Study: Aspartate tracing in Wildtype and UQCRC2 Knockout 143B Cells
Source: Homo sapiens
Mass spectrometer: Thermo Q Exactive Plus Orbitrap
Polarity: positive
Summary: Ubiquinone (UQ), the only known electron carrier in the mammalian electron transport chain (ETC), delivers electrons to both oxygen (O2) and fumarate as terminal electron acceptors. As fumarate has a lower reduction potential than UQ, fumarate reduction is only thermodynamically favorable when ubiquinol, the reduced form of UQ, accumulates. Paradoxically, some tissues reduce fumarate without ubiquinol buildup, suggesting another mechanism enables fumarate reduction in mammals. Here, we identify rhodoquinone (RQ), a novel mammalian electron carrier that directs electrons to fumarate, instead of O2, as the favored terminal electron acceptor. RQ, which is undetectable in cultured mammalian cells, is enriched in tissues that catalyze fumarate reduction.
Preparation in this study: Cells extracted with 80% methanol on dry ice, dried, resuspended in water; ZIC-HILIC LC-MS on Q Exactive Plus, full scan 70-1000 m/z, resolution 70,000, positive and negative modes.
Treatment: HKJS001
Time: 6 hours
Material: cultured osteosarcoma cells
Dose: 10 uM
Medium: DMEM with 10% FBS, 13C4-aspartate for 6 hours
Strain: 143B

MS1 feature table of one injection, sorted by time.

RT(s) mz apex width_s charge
6 206.154 4.4e4 76 -
9 615.454 3.6e4 12 -
12 174.149 2.8e4 16 -
13 178.159 4.3e4 15 -
13 211.126 4.1e4 17 -
13 716.435 3.2e4 10 -
15 210.112 3.4e4 74 -
15 810.751 2.9e4 19 -
16 257.164 5.6e4 41 -
18 176.093 3.0e4 29 -
18 304.175 3.0e4 20 -
18 235.205 2.9e4 7 -
19 448.363 3.9e4 41 -
19 149.013 3.3e4 15 -
19 192.102 3.0e4 10 -
19 124.039 3.0e4 19 -
20 423.182 3.6e4 13 -
20 853.801 3.2e4 13 -
20 267.144 3.1e4 35 -
22 331.216 4.0e4 12 -
22 672.409 3.8e4 10 -
22 408.253 3.1e4 19 -
22 211.200 2.4e4 18 -
23 267.195 4.4e4 48 -
23 134.060 3.4e4 63 -
23 92.071 2.9e4 13 -
25 193.002 6.4e4 69 -
25 296.170 3.8e4 15 -
25 716.435 3.6e4 48 -
25 316.284 3.6e4 10 -
25 902.812 3.1e4 6 -
25 152.143 3.0e4 9 -
25 98.072 2.8e4 16 -
26 484.384 3.4e4 15 -
26 125.082 2.9e4 12 -
28 212.104 6.9e4 57 -
28 270.214 3.7e4 53 -
28 304.190 3.6e4 57 -
28 223.169 3.0e4 15 -
29 165.991 5.2e4 67 -
29 173.155 3.2e4 18 -
31 458.383 3.0e4 9 -
32 256.169 1.8e5 10 -
32 214.159 4.9e4 35 -
32 382.041 4.2e4 19 -
32 147.984 4.1e4 15 -
32 152.100 3.8e4 35 -
32 163.123 3.5e4 55 -
32 192.102 3.3e4 10 -
32 616.460 2.9e4 18 -
32 282.279 2.6e4 12 -
34 139.988 1.0e5 74 -
35 435.166 1.9e5 12 -
35 364.226 3.7e4 48 -
37 352.182 2.1e5 12 -
37 230.173 1.4e5 12 -
37 543.339 4.1e4 53 -
37 178.159 4.0e4 47 -
37 565.353 3.6e4 39 -
37 262.180 3.3e4 23 -
38 242.174 4.2e4 10 -
38 227.175 3.8e4 16 -
38 121.101 3.3e4 15 -
39 256.175 3.6e4 69 -
39 99.056 3.4e4 70 -
39 216.123 3.3e4 15 -
39 174.149 2.5e4 19 -
41 214.253 4.0e4 34 -
41 672.408 3.5e4 16 -
41 836.767 3.5e4 15 -
42 212.164 3.6e4 20 -
42 209.013 3.6e4 35 -
42 300.217 2.9e4 10 -
44 147.055 5.1e4 53 -
44 164.136 4.0e4 16 -
44 125.096 3.3e4 15 -
44 159.157 3.0e4 16 -
44 76.076 2.9e4 35 -
44 132.081 2.4e4 7 -
45 158.129 5.0e4 9 -
47 170.165 2.1e5 12 -
47 352.182 2.0e5 9 -
47 435.167 1.9e5 10 -
47 209.107 1.8e5 10 -
47 198.106 1.7e5 12 -
47 184.189 1.7e5 10 -
47 245.165 1.6e5 7 -
47 161.107 1.5e5 7 -
47 256.169 1.5e5 9 -
47 241.169 8.4e4 7 -
47 216.152 6.6e4 7 -
47 181.170 5.8e4 7 -
47 171.157 5.6e4 13 -
47 211.126 5.5e4 12 -
47 187.107 4.7e4 28 -
47 264.195 3.6e4 28 -
47 470.419 3.4e4 12 -
48 709.514 4.2e4 19 -
48 394.189 3.0e4 22 -
48 295.226 3.0e4 13 -
48 212.108 2.7e4 15 -
50 234.185 4.4e4 74 -
50 212.081 3.7e4 28 -
50 195.138 3.4e4 15 -
50 208.170 3.0e4 23 -
50 190.159 2.5e4 28 -
51 382.041 2.2e5 10 -
51 224.914 1.9e5 9 -
51 226.912 1.4e5 9 -
51 105.954 7.5e4 20 -
51 517.429 4.1e4 57 -
51 129.070 3.3e4 15 -
53 125.082 2.9e4 9 -
54 235.080 4.3e4 45 -
54 210.028 3.9e4 54 -
54 572.436 3.0e4 12 -
54 82.066 2.9e4 12 -
55 115.112 3.0e4 12 -
55 537.165 2.7e4 15 -
55 284.961 2.7e4 15 -
57 440.357 4.4e4 16 -
57 241.170 4.0e4 20 -
57 138.055 3.7e4 16 -
57 148.133 3.1e4 7 -
57 111.081 2.8e4 15 -
58 207.017 8.3e4 73 -
58 183.075 5.3e4 20 -
58 213.112 3.3e4 29 -
58 195.088 3.2e4 18 -
58 892.538 3.2e4 18 -
58 192.102 2.7e4 16 -
60 165.102 3.6e4 28 -
60 235.205 3.6e4 16 -
60 685.202 3.6e4 29 -
61 822.752 3.8e4 31 -
61 223.169 3.6e4 26 -
61 149.013 3.6e4 29 -
61 364.342 3.1e4 13 -
61 158.082 3.1e4 19 -
61 222.185 3.1e4 13 -
61 838.783 2.7e4 13 -
61 192.159 2.6e4 12 -
63 120.066 4.7e4 22 -
63 114.055 4.1e4 53 -
63 214.180 3.9e4 22 -
63 126.128 3.6e4 19 -
63 220.169 3.3e4 42 -
63 230.248 3.3e4 10 -
63 237.196 3.1e4 7 -
64 212.106 7.3e4 44 -
66 161.132 4.1e4 34 -
66 128.954 3.9e4 19 -
66 82.014 3.7e4 13 -
66 151.075 3.7e4 61 -
66 332.185 3.7e4 16 -
66 176.093 3.0e4 23 -
66 134.071 2.8e4 22 -
69 105.954 1.3e5 6 -
69 74.099 7.5e4 20 -
69 130.164 5.4e4 34 -
69 458.383 4.4e4 38 -
69 152.100 4.1e4 22 -
69 155.118 3.7e4 16 -
69 233.915 3.6e4 28 -
69 195.138 3.3e4 22 -
69 109.065 2.9e4 16 -
69 151.112 2.9e4 15 -
69 196.118 2.7e4 9 -
69 173.165 2.5e4 10 -
70 198.149 3.4e4 26 -
70 212.164 2.9e4 10 -
72 290.074 8.4e4 13 -
72 340.196 4.5e4 13 -
72 158.117 3.9e4 58 -
72 437.164 3.9e4 13 -
72 162.091 3.0e4 10 -
72 164.136 2.9e4 10 -
73 141.983 4.4e4 76 -
73 848.767 3.6e4 12 -
73 214.159 3.4e4 9 -
73 164.143 2.8e4 12 -
73 160.097 2.7e4 26 -
74 212.091 2.1e5 15 -
74 445.164 4.8e4 47 -
74 168.123 4.6e4 70 -
74 90.018 3.6e4 9 -
74 208.170 3.4e4 10 -
74 198.196 3.3e4 10 -
74 101.071 3.1e4 19 -
74 193.095 3.1e4 9 -
76 423.182 5.1e4 48 -
76 181.122 4.7e4 55 -
76 169.170 4.3e4 13 -
76 211.126 4.2e4 12 -
76 565.854 4.0e4 13 -
76 220.133 4.0e4 58 -
76 106.087 3.9e4 29 -
76 132.065 3.2e4 16 -
76 148.097 3.2e4 7 -
76 181.170 3.0e4 9 -
